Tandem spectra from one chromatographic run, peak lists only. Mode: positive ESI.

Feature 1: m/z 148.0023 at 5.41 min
148.0012=0.05
123.9914=0.12
116.0308=0.09
104.0286=0.04
100.9685=0.05
98.9755=0.09
91.0270=0.04
90.9246=0.08
87.9922=0.18
78.9155=0.06
76.9205=1.00
75.9909=0.09

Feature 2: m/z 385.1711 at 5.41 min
385.1713=1.00
383.2682=0.11
357.1550=0.02
345.1930=0.03
331.1463=0.03
323.1848=0.02
313.1463=0.02
271.1494=0.02
228.9707=0.02
185.0098=0.03
170.9934=0.02
163.0937=0.02
161.1128=0.02
159.0947=0.02
157.0764=0.02
147.0967=0.02
145.0809=0.03
121.0771=0.03
119.0600=0.02
117.0472=0.02
107.0207=0.02
91.0249=0.05

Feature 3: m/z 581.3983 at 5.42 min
581.3969=0.91
490.3360=0.54
489.3327=1.00
397.2678=0.32
263.1665=0.31
247.1343=0.29
221.1366=0.69
209.1146=0.42
207.1195=0.36
207.0985=0.37
203.1255=0.45
183.0964=0.32
173.1120=0.36
171.0959=0.38
169.0796=0.42
165.0706=0.68
159.0954=0.30
157.0789=0.58
151.0530=0.36
133.0767=0.31
121.0749=0.29
119.0601=0.34

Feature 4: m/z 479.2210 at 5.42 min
477.2410=0.14
474.2151=0.18
456.1983=0.15
452.1960=0.12
451.1998=0.53
450.1661=0.11
449.1621=0.40
434.1898=0.34
433.1874=1.00
431.1517=0.12
429.1319=0.12
419.1835=0.09
416.1806=0.16
415.1784=0.70
413.1450=0.17
411.1216=0.19
409.1099=0.15
397.1656=0.29
395.2084=0.11
395.1311=0.15
379.1541=0.53
112.0255=0.13

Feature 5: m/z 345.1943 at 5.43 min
345.1942=0.46
305.0769=0.22
268.2039=0.16
267.1974=0.51
253.1798=0.21
226.1529=0.20
225.1472=1.00
211.1302=0.55
197.1132=0.40
185.1131=0.89
183.0965=0.52
171.0968=0.28
169.0808=0.59
159.0948=0.48
157.0796=0.44
155.0625=0.29
147.0923=0.17
145.0787=0.25
143.0621=0.25
131.0600=0.28
119.0599=0.16
105.0422=0.25

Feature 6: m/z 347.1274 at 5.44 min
347.1272=1.00
305.0769=0.14
268.2038=0.14
267.1976=0.48
253.1818=0.19
226.1527=0.16
225.1475=0.82
212.1373=0.15
211.1307=0.44
199.1297=0.17
197.1142=0.39
185.1133=0.64
183.0968=0.60
171.0961=0.22
169.0808=0.55
159.0954=0.40
157.0792=0.30
155.0634=0.22
145.0783=0.24
143.0624=0.33
131.0611=0.26
119.0598=0.15

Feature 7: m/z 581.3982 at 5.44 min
581.3981=0.72
490.3317=0.30
489.3304=1.00
385.1702=0.38
263.1647=0.33
221.1354=0.32
209.1158=0.58
207.0976=0.28
203.1238=0.33
197.1140=0.35
183.0972=0.32
171.0950=0.38
165.0697=0.57
163.0899=0.26
157.0788=0.38
151.0538=0.33
147.0571=0.28
145.0796=0.27
143.0628=0.30
133.0768=0.30
121.0770=0.34
119.0609=0.41

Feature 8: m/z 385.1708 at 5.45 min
385.1715=1.00
383.2670=0.36
173.1104=0.12
169.0811=0.08
163.0910=0.10
161.0737=0.12
159.0964=0.12
149.0734=0.11
147.0951=0.09
145.0792=0.14
143.0610=0.10
135.0566=0.15
133.0778=0.10
131.0610=0.17
121.0744=0.13
119.0587=0.12
117.0441=0.09
109.0741=0.16
107.0577=0.15
105.0418=0.19
95.0573=0.13
93.0408=0.16

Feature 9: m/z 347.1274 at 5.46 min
347.1270=1.00
268.2029=0.15
267.1969=0.47
253.1799=0.18
226.1517=0.20
225.1475=0.96
212.1369=0.17
211.1304=0.51
199.1299=0.16
197.1141=0.47
185.1130=0.65
184.1030=0.16
183.0972=0.71
171.0961=0.22
169.0804=0.58
159.0950=0.44
157.0791=0.34
155.0635=0.28
145.0782=0.28
143.0623=0.36
131.0611=0.35
119.0600=0.20

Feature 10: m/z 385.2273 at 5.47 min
385.2296=0.81
383.2687=0.73
271.1537=0.66
175.0918=0.52
173.1129=0.53
161.0747=0.44
159.0952=0.66
157.0793=0.48
147.0940=0.44
147.0577=0.38
145.0778=0.83
135.0569=0.92
133.0767=0.77
131.0613=0.79
121.0761=0.56
119.0599=0.65
117.0437=0.42
109.0740=0.74
107.0584=0.77
105.0430=1.00
93.0409=0.39
91.0253=0.53

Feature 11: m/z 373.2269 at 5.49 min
373.2272=1.00
371.2675=0.09
371.2108=0.06
344.2436=0.03
332.1797=0.03
331.1790=0.20
329.1638=0.04
259.1574=0.02
235.1171=0.02
167.1050=0.03
166.1010=0.55
159.0948=0.02
149.0735=0.31
148.0896=0.45
146.0747=0.02
131.0615=0.05
119.0583=0.03
107.0585=0.03
105.0432=0.02
95.0207=0.03
93.0412=0.02
91.0238=0.02

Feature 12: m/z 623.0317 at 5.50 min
623.0317=1.00
559.0188=0.04
558.0162=0.25
541.0071=0.09
540.0042=0.76
478.9803=0.04
477.9859=0.31
475.9901=0.18
457.9771=0.06
455.9829=0.16
415.9667=0.11
413.9696=0.10
393.9632=0.19
373.9555=0.04
353.9474=0.04
351.9526=0.05
343.1386=0.12
331.9441=0.09
311.9366=0.04
291.9251=0.04
289.9308=0.05
269.9246=0.04

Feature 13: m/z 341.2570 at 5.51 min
341.2568=1.00
339.2402=0.02
301.1306=0.01
272.0955=0.01
244.0670=0.01
243.0567=0.03
210.0774=0.01
186.9909=0.04
166.1072=0.01
156.1161=0.05
156.0739=0.01
154.0083=0.01
150.0638=0.01
149.0740=0.01
145.0764=0.01
137.0589=0.01
133.0759=0.01
100.0475=0.06
95.0067=0.01
91.0258=0.01
81.0403=0.01
72.0134=0.01

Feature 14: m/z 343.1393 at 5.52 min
343.1386=0.65
341.2569=1.00
243.0565=0.05
186.9909=0.05
156.1165=0.09
100.0478=0.10

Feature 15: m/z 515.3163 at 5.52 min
515.3163=1.00
353.2569=0.01
275.1379=0.01
266.1320=0.01
185.0212=0.01
156.0143=0.01
132.0777=0.02
104.0796=0.07

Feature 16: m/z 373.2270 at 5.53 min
373.2265=0.43
371.2677=1.00
331.1779=0.04
166.1024=0.03
159.0937=0.03
147.0578=0.03
119.0597=0.03

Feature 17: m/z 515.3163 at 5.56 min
515.3159=1.00
513.3544=0.01
513.3126=0.01
415.1721=0.01
339.2796=0.01
133.0633=0.01
132.0764=0.01
104.0797=0.02

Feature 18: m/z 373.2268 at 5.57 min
373.2265=1.00
371.2697=0.19
371.0946=0.02
331.1767=0.11
299.0523=0.04
296.1486=0.02
295.1549=0.04
294.1499=0.23
291.1466=0.03
286.9966=0.04
285.9966=0.03
284.9962=0.10
281.0338=0.03
268.9636=0.03
266.9850=0.05
258.1704=0.08
251.1096=0.03
224.0670=0.06
188.0888=0.05
145.0769=0.03
98.0322=0.02
73.0151=0.03

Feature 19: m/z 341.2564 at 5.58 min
341.2564=1.00
280.2502=0.02
277.1656=0.03
249.1701=0.02
231.1580=0.02
171.0963=0.02
161.0755=0.02
157.0786=0.02
149.1088=0.01
147.0941=0.02
143.0628=0.02
138.0404=0.02
137.0359=0.20
135.0932=0.03
133.0774=0.02
129.0459=0.02
121.0756=0.03
111.0172=0.02
109.0387=0.02
107.0576=0.02
105.0428=0.02
81.0401=0.02

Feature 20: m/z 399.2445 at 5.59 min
397.2859=1.00
396.3142=0.08
357.1924=0.38
342.2598=0.08
341.2596=0.14
341.2003=0.09
323.1933=0.09
319.1139=0.07
201.1094=0.08
183.0989=0.11
173.1149=0.07
171.0992=0.07
162.0916=0.13
159.0934=0.10
157.0785=0.11
137.0368=0.10
133.0782=0.08
129.0461=0.08
121.0777=0.10
109.0751=0.07
105.0427=0.09
81.0396=0.09

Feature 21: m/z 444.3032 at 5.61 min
444.3034=1.00
442.3181=0.06
441.3127=0.16
441.2577=0.01
426.2894=0.02
388.2338=0.01
387.2094=0.01
358.2169=0.01
188.0327=0.01
187.0150=0.03
186.0577=0.01
167.9992=0.01
166.0678=0.01
161.0728=0.01
159.0951=0.01
150.0406=0.03
149.0369=0.16
135.0938=0.01
113.9600=0.01
109.0752=0.01
107.0570=0.01
105.0440=0.01

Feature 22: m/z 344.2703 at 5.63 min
267.1967=0.25
265.2565=0.22
264.2549=1.00
225.1466=0.26
211.1294=0.31
185.1134=0.20
183.0978=0.30
171.0957=0.20
169.0803=0.29
159.0956=0.23
157.0800=0.23
145.0777=0.21
143.0622=0.20
135.0934=0.34
131.0620=0.22
121.0758=0.42
107.0587=0.27
97.0723=0.21
95.0578=0.37
93.0421=0.20
83.0560=0.33
76.0088=0.25

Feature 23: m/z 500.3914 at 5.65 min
500.3912=1.00
497.1645=0.02
483.3834=0.04
482.3798=0.13
237.1367=0.07
236.1338=0.66
144.0792=0.04
104.0802=0.02

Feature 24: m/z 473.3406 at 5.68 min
473.3402=1.00
447.2614=0.01
104.0787=0.01

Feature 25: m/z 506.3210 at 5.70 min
506.3209=1.00
504.3866=0.15
504.2461=0.01
488.3088=0.01
238.1055=0.01
132.0780=0.03
105.0824=0.01
104.0797=0.08

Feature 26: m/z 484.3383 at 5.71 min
467.3304=0.07
466.3262=0.19
452.3118=0.03
435.3034=0.05
434.2994=0.15
427.3558=0.05
426.3520=0.21
408.3408=0.11
257.1576=0.22
256.1553=1.00
240.1311=0.07
239.1277=0.31
238.1441=0.15
221.1156=0.03
197.1140=0.07
195.0982=0.06
158.0594=0.12
155.0635=0.03
153.0684=0.04
116.0445=0.20
91.0253=0.03

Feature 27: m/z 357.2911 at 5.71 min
339.2805=0.27
265.2389=0.44
248.2290=0.16
247.2279=0.48
163.1275=0.20
149.1099=0.50
137.1095=0.13
135.0925=0.98
123.0909=0.26
121.0760=1.00
111.0908=0.15
109.0737=0.43
107.0586=0.48
97.0721=0.42
97.0367=0.16
95.0573=0.83
93.0410=0.28
83.0553=0.27
81.0397=0.35
79.0239=0.20
69.0371=0.15
67.0223=0.15

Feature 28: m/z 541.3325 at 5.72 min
541.3330=1.00
539.3645=0.01
487.2778=0.01
379.2754=0.01
339.2131=0.01
279.1412=0.01
203.0155=0.01
202.0225=0.01
201.0379=0.01
185.0186=0.01
184.0570=0.01
184.0073=0.01
183.0235=0.01
132.0777=0.06
105.0827=0.01
104.0798=0.15

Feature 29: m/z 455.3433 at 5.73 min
453.3220=0.04
291.2558=0.05
147.0535=0.22
131.0284=0.06
130.0254=1.00
129.0412=0.10
101.0430=0.03
95.0570=0.03
84.0144=0.21

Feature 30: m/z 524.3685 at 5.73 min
524.3686=0.19
506.3557=0.05
341.2957=0.04
185.0569=0.06
184.0540=1.00
124.9748=0.04
104.0797=0.20
86.0672=0.04

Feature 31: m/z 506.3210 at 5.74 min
506.3210=1.00
504.3868=0.26
504.2447=0.04
503.4170=0.01
489.3114=0.01
488.3039=0.01
347.1252=0.01
184.0540=0.01
152.0346=0.02
132.0769=0.05
104.0801=0.13

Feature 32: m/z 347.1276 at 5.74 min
347.1271=1.00
305.0764=0.13
268.2037=0.14
267.1973=0.44
253.1806=0.20
226.1516=0.16
225.1478=0.82
212.1388=0.17
211.1309=0.37
199.1290=0.15
197.1143=0.33
185.1134=0.38
183.0971=0.51
171.0952=0.14
169.0806=0.54
159.0949=0.28
157.0791=0.30
155.0634=0.26
145.0777=0.20
143.0629=0.31
131.0612=0.25
119.0595=0.13

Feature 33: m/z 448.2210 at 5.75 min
448.2188=1.00
446.3460=0.02
446.2390=0.33
428.2687=0.01
412.2372=0.03
326.2361=0.01
251.1663=0.02
250.1638=0.18
232.1506=0.03
203.0498=0.06
185.1096=0.01
180.0843=0.01
173.1153=0.01
163.0533=0.03
145.0795=0.01
121.0763=0.02
109.0387=0.01
105.0428=0.07

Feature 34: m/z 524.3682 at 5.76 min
524.3689=0.16
522.2751=0.04
506.3561=0.04
341.2949=0.04
185.0571=0.06
184.0539=1.00
124.9747=0.05
104.0795=0.21
86.0667=0.03

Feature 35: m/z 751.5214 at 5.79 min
751.5212=1.00
749.5075=0.01
643.4108=0.01

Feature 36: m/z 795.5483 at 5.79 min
795.5479=1.00
793.5377=0.01
792.6170=0.01

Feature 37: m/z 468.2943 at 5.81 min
468.2938=1.00
466.7880=0.01
466.2881=0.02
465.7868=0.05
465.2853=0.07
177.0923=0.01
144.0533=0.01
133.0619=0.02
89.0303=0.02

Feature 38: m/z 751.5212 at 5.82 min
751.5212=1.00

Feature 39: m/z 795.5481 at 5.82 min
795.5491=1.00

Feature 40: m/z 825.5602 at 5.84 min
825.9441=0.01
825.5602=1.00

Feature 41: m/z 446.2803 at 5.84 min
446.2800=1.00
444.7746=0.01
444.2752=0.03
443.7733=0.10
443.2715=0.14
421.7605=0.01
421.2593=0.01
277.0827=0.01
177.0925=0.01
133.0616=0.02
89.0306=0.01

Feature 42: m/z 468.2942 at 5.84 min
468.2939=1.00
466.2884=0.02
465.7865=0.07
465.2851=0.09
443.7732=0.01
443.2745=0.01
177.0927=0.01
133.0614=0.01
89.0310=0.01

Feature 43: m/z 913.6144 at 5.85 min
913.6135=1.00
826.5581=0.01
825.5585=0.01
797.4982=0.01
782.5380=0.01
781.5343=0.03

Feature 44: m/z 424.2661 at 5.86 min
424.2660=1.00
422.7613=0.02
422.2603=0.05
421.7590=0.18
421.2570=0.16
399.7450=0.01
399.2459=0.01
321.1139=0.01
277.0835=0.01
251.0663=0.01
233.0541=0.01
207.0363=0.01
189.0249=0.01
177.0919=0.01
133.0621=0.02
102.0400=0.01
89.0306=0.01

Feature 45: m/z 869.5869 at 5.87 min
869.5867=1.00
781.5322=0.01

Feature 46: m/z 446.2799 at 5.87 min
446.2795=1.00
444.3760=0.01
444.2739=0.03
443.7738=0.09
443.2715=0.11
436.2018=0.01
421.7634=0.01
421.2601=0.01
277.0820=0.01
177.0933=0.01
144.0522=0.01
133.0621=0.02
89.0310=0.02

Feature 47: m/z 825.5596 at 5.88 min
825.5592=1.00
823.6119=0.01

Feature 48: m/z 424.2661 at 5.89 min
424.2658=1.00
422.7544=0.01
422.2584=0.03
421.7581=0.15
421.2574=0.13
399.7471=0.01
399.2455=0.02
393.1979=0.01
333.1757=0.01
278.0888=0.01
277.0815=0.01
271.1185=0.01
251.0673=0.01
249.0988=0.01
233.0548=0.01
220.9184=0.01
189.0211=0.01
177.0929=0.01
136.0387=0.01
133.0627=0.03
124.0550=0.01
89.0309=0.03

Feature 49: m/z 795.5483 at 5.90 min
795.5478=1.00
793.6075=0.01
792.6165=0.01

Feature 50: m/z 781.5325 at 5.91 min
781.5322=1.00

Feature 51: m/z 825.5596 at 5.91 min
825.5590=1.00
823.6050=0.01
822.6033=0.01

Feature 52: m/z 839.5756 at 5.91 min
839.5754=1.00
837.5626=0.02
836.5025=0.01
184.0538=0.04

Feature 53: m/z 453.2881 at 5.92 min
453.2878=1.00
451.2810=0.01
450.7818=0.04
450.2794=0.05
434.2181=0.01
432.2454=0.01
428.2647=0.01
277.0829=0.01
177.0912=0.01
133.0618=0.02
89.0297=0.02
85.0712=0.01

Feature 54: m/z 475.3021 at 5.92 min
475.3017=1.00
473.3356=0.01
473.2964=0.01
472.7940=0.03
472.3917=0.01
472.2931=0.05
177.0923=0.01
133.0617=0.02
102.0397=0.01
89.0305=0.01
85.0709=0.01

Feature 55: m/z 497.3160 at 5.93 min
497.3159=1.00
495.3146=0.01
494.8098=0.02
494.3081=0.03
177.0919=0.01
133.0609=0.01
89.0310=0.01

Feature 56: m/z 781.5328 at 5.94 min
781.5323=1.00

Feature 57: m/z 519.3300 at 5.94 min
519.3292=1.00
517.3708=0.02
517.3265=0.01
516.8254=0.02
516.3217=0.03
177.0918=0.01
133.0609=0.01
89.0298=0.01

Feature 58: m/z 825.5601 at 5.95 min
825.5593=1.00
823.6069=0.03
823.5507=0.01
822.5891=0.01
821.5853=0.01
662.4971=0.01
402.2901=0.01
380.3088=0.01
142.0633=0.01

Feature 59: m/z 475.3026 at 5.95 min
475.3015=1.00
473.4057=0.01
473.3443=0.05
473.2924=0.01
472.7946=0.04
472.2962=0.04
177.0911=0.01
166.0706=0.01
144.9972=0.01
133.0610=0.02
102.0388=0.01
89.0302=0.01

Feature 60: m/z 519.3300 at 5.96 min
519.3294=1.00
517.3682=0.02
517.3250=0.01
516.8229=0.03
516.3196=0.03
177.0914=0.01
133.0602=0.01
89.0300=0.01

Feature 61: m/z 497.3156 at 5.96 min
497.3156=1.00
495.3109=0.01
494.8091=0.03
494.3076=0.03
177.0943=0.01
166.0671=0.01
144.0537=0.01
133.0604=0.01
89.0313=0.01
85.0709=0.01

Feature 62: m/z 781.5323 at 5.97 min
781.5322=1.00
779.5703=0.01
685.8329=0.01
431.8398=0.01
243.0960=0.01
168.0815=0.01

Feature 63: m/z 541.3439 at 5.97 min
541.3434=1.00
539.3361=0.01
538.8356=0.02
538.3320=0.02
177.0927=0.01
133.0626=0.02
102.0388=0.01
89.0296=0.02

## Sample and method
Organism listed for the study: Rivulariaceae
Mass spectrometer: maXis
Sample: method: C18 reversed phase LC-MS/MS, maXis Q-TOF, ESI
Study: Cyanobacteria extracts and fractions - LC-MSMS
